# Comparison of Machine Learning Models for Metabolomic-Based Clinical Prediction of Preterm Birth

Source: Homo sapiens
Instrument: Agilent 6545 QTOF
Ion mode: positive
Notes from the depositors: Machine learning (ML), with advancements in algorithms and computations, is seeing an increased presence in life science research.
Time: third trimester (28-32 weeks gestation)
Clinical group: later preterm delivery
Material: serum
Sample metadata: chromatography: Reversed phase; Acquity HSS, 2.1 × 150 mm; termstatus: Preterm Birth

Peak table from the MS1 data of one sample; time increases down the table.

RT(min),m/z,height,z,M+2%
5.83,201.048,4.7e2,-,-
5.83,269.099,3.4e2,-,-
5.84,290.044,8.1e2,-,-
5.84,262.050,4.7e2,-,-
5.84,314.232,3.6e2,-,-
5.84,253.103,5.0e2,-,-
5.84,190.001,4.9e2,-,-
5.84,332.120,4.8e2,-,-
5.84,237.061,3.6e2,-,-
5.84,251.088,3.5e2,-,-
5.85,71.085,1.2e3,-,-
5.85,229.075,1.1e3,-,-
5.85,107.966,9.4e2,-,-
5.85,223.049,7.5e2,-,-
5.85,360.056,7.2e2,-,-
5.85,217.589,6.1e2,-,-
5.85,457.168,5.8e2,-,-
5.85,140.068,5.5e2,-,-
5.85,263.057,4.8e2,-,-
5.85,331.617,4.1e2,-,-
5.85,327.142,4.0e2,-,-
5.85,350.028,3.7e2,-,-
5.85,469.192,3.3e2,-,-
5.85,377.047,3.2e2,-,-
5.85,156.050,3.1e2,-,-
5.85,279.073,2.9e2,-,-
5.85,307.157,1.2e3,-,-
5.85,419.194,1.1e3,-,-
5.85,321.122,9.6e2,-,-
5.85,90.976,4.4e2,-,-
5.85,259.102,4.0e2,-,-
5.85,345.157,3.9e2,-,-
5.85,233.096,2.7e2,-,-
5.85,186.004,2.5e2,-,-
5.86,117.091,1.1e3,-,-
5.86,313.148,1.1e3,-,-
5.86,324.134,8.9e2,-,-
5.86,311.146,4.7e2,-,-
5.86,456.140,3.7e2,-,-
5.86,365.048,3.5e2,-,-
5.86,265.052,3.0e2,-,-
5.86,255.098,2.8e2,-,-
5.86,411.053,2.7e2,-,-
5.86,403.228,7.0e2,-,-
5.86,218.589,6.9e2,-,-
5.86,226.951,3.4e2,-,-
5.87,161.065,8.9e2,-,-
5.87,291.120,2.9e2,-,-
5.88,137.551,5.5e2,-,-
5.88,187.004,3.8e2,-,-
5.88,337.125,3.1e2,-,-
5.88,132.004,2.8e2,-,-
5.88,112.990,5.7e2,-,-
5.89,283.151,6.6e2,-,-
5.89,581.349,6.2e2,-,-
5.89,196.131,4.9e2,-,-
5.89,281.135,4.4e2,-,-
5.89,265.104,3.5e2,-,-
5.89,241.104,3.1e2,-,-
5.89,375.234,8.6e2,-,-
5.89,237.109,6.9e2,-,-
5.89,329.193,6.2e2,-,-
5.89,265.141,4.8e2,-,-
5.90,279.156,3.4e2,-,-
5.91,465.247,4.6e2,-,-
5.93,355.126,5.3e2,-,-
5.93,156.138,4.4e2,-,-
5.93,235.131,2.8e2,-,-
5.94,134.118,3.0e2,-,-
5.94,251.125,4.9e2,-,-
5.94,229.141,4.8e2,-,-
5.95,179.104,5.6e2,-,-
5.95,273.167,4.3e2,-,-
5.95,374.213,4.5e2,-,-
5.95,149.059,4.1e2,-,-
5.95,357.187,3.6e2,-,-
5.96,325.161,2.7e2,-,-
5.96,625.375,3.9e2,-,-
5.96,120.980,3.7e2,-,-
5.97,223.130,1.1e3,-,-
5.97,286.170,4.3e2,-,-
5.97,195.099,4.2e2,-,-
5.98,61.508,4.0e2,-,-
5.98,89.939,3.8e2,-,-
6.00,121.966,3.6e2,-,-
6.00,209.078,3.4e2,-,-
6.00,122.097,2.3e2,-,-
6.00,144.138,7.1e2,-,-
6.00,224.127,3.5e2,-,-
6.01,333.144,1.0e3,-,-
6.01,80.993,3.5e2,-,-
6.01,69.515,2.5e2,-,-
6.01,283.151,3.4e2,-,-
6.01,509.273,3.2e2,-,-
6.02,287.182,4.2e2,-,-
6.02,943.988,3.0e2,-,-
6.03,267.120,3.7e2,-,-
6.03,120.980,3.4e2,-,-
6.04,280.018,5.2e2,-,-
6.04,281.135,2.9e2,-,-
6.04,219.098,2.6e2,-,-
6.05,295.151,7.2e2,-,-
6.05,105.954,3.7e2,-,-
6.05,464.290,3.0e2,-,-
6.06,203.104,7.0e2,-,-
6.06,69.515,3.2e2,-,-
6.06,257.136,2.9e2,-,-
6.06,237.109,2.9e2,-,-
6.08,368.208,3.3e2,-,-
6.09,177.148,5.8e2,-,-
6.09,309.130,5.6e2,-,-
6.09,261.104,3.3e2,-,-
6.09,943.988,2.6e2,-,-
6.10,265.141,5.1e2,-,-
6.10,293.136,2.8e2,-,-
6.11,237.146,6.7e2,-,-
6.11,291.118,4.0e2,-,-
6.11,239.162,8.0e2,-,-
6.12,251.125,4.7e2,-,-
6.12,112.967,3.3e2,-,-
6.12,283.151,8.2e2,-,-
6.12,282.166,3.6e2,-,-
6.12,74.975,3.6e2,-,-
6.13,508.315,3.2e2,-,-
6.14,271.150,7.3e2,-,-
6.15,239.088,5.7e2,-,-
6.15,225.110,4.3e2,-,-
6.15,239.125,3.4e2,-,-
6.15,121.966,3.4e2,-,-
6.15,381.187,2.9e2,-,-
6.16,111.968,3.3e2,-,-
6.16,202.099,4.0e2,-,-
6.18,285.095,5.4e2,-,-
6.18,88.509,4.8e2,-,-
6.18,69.515,2.9e2,-,-
6.20,551.338,1.0e3,-,-
6.20,303.119,4.8e2,-,-
6.20,211.094,3.8e2,-,-
6.21,325.161,5.3e2,-,-
6.21,277.141,3.0e2,-,-
6.22,177.006,2.9e2,-,-
6.23,112.966,3.7e2,-,-
6.23,134.118,3.0e2,-,-
6.24,233.114,4.2e2,-,-
6.25,97.007,5.1e2,-,-
6.25,381.187,2.8e2,-,-
6.25,279.156,2.5e2,-,-
6.26,357.187,8.2e2,-,-
6.26,241.140,5.4e2,-,-
6.26,239.162,8.3e2,-,-
6.26,305.135,3.0e2,-,-
6.27,237.109,8.4e2,-,-
6.27,943.988,3.0e2,-,-
6.28,89.940,3.4e2,-,-
6.28,144.138,1.0e3,-,-
6.28,225.146,3.7e2,-,-
6.28,183.148,2.8e2,-,-
6.29,595.364,8.0e2,-,-
6.29,105.953,3.9e2,-,-
6.29,229.143,3.8e2,-,-
6.29,197.078,6.3e2,-,-
6.30,264.157,1.2e3,-,-
6.31,267.119,7.7e2,-,-
6.31,639.391,5.7e2,-,-
6.31,249.110,3.4e2,-,-
6.32,105.033,5.0e2,-,-
6.32,255.120,7.2e2,-,-
6.33,61.508,4.1e2,-,-
6.33,223.094,4.0e2,-,-
6.33,261.109,3.8e2,-,-
6.33,121.966,3.5e2,-,-
6.33,86.517,3.4e2,-,-
6.34,323.145,5.0e2,-,-
6.34,279.155,3.4e2,-,-
6.34,120.980,3.6e2,-,-
6.36,363.216,6.4e2,-,-
6.36,277.141,3.2e2,-,-
6.36,311.145,3.4e2,-,-
6.37,299.145,5.3e2,-,-
6.37,683.417,2.8e2,-,-
6.38,235.130,6.2e2,-,-
6.38,369.187,3.5e2,-,-
6.39,252.156,1.0e3,-,-
6.39,209.114,7.5e2,-,-
6.39,375.216,4.4e2,-,-
6.39,200.164,3.4e2,-,-
6.39,235.094,3.5e2,-,-
6.39,267.119,2.6e2,-,-
6.40,190.085,4.0e2,-,-
6.40,111.967,3.3e2,-,-
6.41,353.202,3.8e2,-,-
6.41,295.151,2.5e2,-,-
6.43,337.161,7.4e2,-,-
6.43,255.193,4.3e2,-,-
6.43,265.104,3.4e2,-,-
6.43,252.123,2.9e2,-,-
6.44,134.097,5.5e2,-,-
6.44,144.138,4.0e2,-,-
6.45,293.135,6.2e2,-,-
6.45,122.096,6.0e2,-,-
